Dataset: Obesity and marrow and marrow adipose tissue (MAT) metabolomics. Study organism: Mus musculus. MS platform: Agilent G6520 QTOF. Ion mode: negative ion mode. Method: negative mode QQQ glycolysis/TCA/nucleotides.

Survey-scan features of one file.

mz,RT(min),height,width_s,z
505.263,3.18,1.9e3,45,-
343.173,3.19,2.0e3,14,-
431.212,3.19,1.9e3,22,-
417.209,3.23,2.2e3,32,-
489.264,3.23,1.9e3,17,-
461.252,3.24,2.6e3,20,-
421.211,3.26,2.5e3,9,-
299.198,3.26,1.8e3,10,-
489.270,3.28,2.0e3,20,1
171.140,3.29,3.0e3,23,1
285.107,3.29,2.5e3,11,-
329.162,3.29,2.0e3,24,-
59.015,3.29,1.9e3,86,-
493.241,3.29,1.8e3,15,-
389.183,3.31,2.3e3,27,-
347.160,3.34,1.9e3,9,-
415.197,3.34,1.8e3,34,-
359.173,3.36,2.9e3,39,-
347.165,3.39,2.4e3,6,-
157.125,3.43,5.9e3,15,1
403.196,3.43,2.1e3,28,-
289.131,3.44,1.2e4,19,1
361.183,3.53,1.9e3,16,-
489.276,3.53,1.9e3,41,-
273.134,3.54,4.4e3,19,1
421.223,3.58,2.0e3,7,-
345.094,3.59,2.1e3,45,-
259.120,3.64,2.1e3,14,-
143.109,3.66,5.4e3,14,1
433.212,3.69,1.8e3,25,-
243.124,3.71,1.8e3,7,-
217.109,3.76,5.0e3,14,1
229.110,3.77,4.8e3,15,1
275.115,3.79,2.3e3,46,-
110.978,3.81,2.2e3,10,-
314.908,3.92,2.0e3,150,-
215.095,3.94,3.6e3,18,1
249.032,4.01,1.2e4,49,-
199.099,4.07,2.0e3,14,-
115.078,4.16,4.0e3,12,-
127.077,4.17,2.6e3,10,-
193.056,4.17,1.9e3,119,-
245.105,4.19,5.5e3,13,-
327.020,4.24,1.9e3,60,-
176.047,4.59,4.3e3,402,-
287.914,4.60,2.9e3,147,-
233.104,4.65,4.0e3,12,-
119.019,4.65,2.8e3,217,-
232.998,4.65,2.4e3,13,-
129.058,4.65,2.0e3,12,-
121.031,4.67,2.5e3,10,-
233.043,4.69,1.8e3,36,-
175.045,4.70,3.1e4,468,-
177.043,4.70,2.3e3,157,-
207.071,4.72,1.7e4,478,-
292.894,4.72,2.3e3,249,-
364.892,4.80,2.6e3,262,-
232.994,4.82,2.2e3,10,-
285.099,4.82,2.1e3,9,-
330.923,5.08,3.8e3,96,1
356.997,5.08,2.0e3,117,-
261.059,5.10,4.2e3,340,-
249.033,5.12,1.3e4,36,-
250.043,5.12,1.8e3,15,-
332.919,5.13,2.4e3,29,-
247.043,5.15,2.4e4,609,1
623.324,5.15,3.4e3,32,1
193.056,5.62,1.8e3,295,-
330.976,5.85,1.8e3,34,-
330.923,6.23,2.7e3,121,-
285.102,6.33,2.3e3,316,-
134.895,6.81,1.8e3,76,-
233.002,6.84,2.7e3,6,-
330.976,6.96,1.8e3,28,-
241.219,6.99,1.8e3,71,-
249.032,7.01,1.3e4,91,-
622.327,7.07,3.1e3,314,-
249.036,7.12,1.3e4,12,-
232.998,7.64,2.8e3,67,-
250.985,7.94,1.9e3,52,-
233.001,8.22,2.8e3,5,-
330.921,8.30,1.8e3,5,-
331.106,8.32,1.8e3,16,-
233.004,8.38,2.8e3,10,-
232.997,8.45,2.8e3,12,-
347.090,8.48,2.1e3,445,1
330.924,8.48,2.1e3,13,-
276.053,8.55,2.2e3,152,-
288.070,8.55,1.8e3,130,-
316.065,8.62,2.3e3,245,-
329.096,8.67,1.9e3,344,-
250.984,8.70,1.9e3,38,-
141.018,8.72,2.3e3,246,-
233.000,8.77,2.6e3,7,-
341.035,8.90,1.9e3,208,-
276.055,8.93,2.1e3,9,-
276.052,9.03,2.5e3,137,-
327.020,9.21,3.9e3,620,-
232.998,9.63,2.4e3,7,-
250.984,9.83,2.1e3,50,-
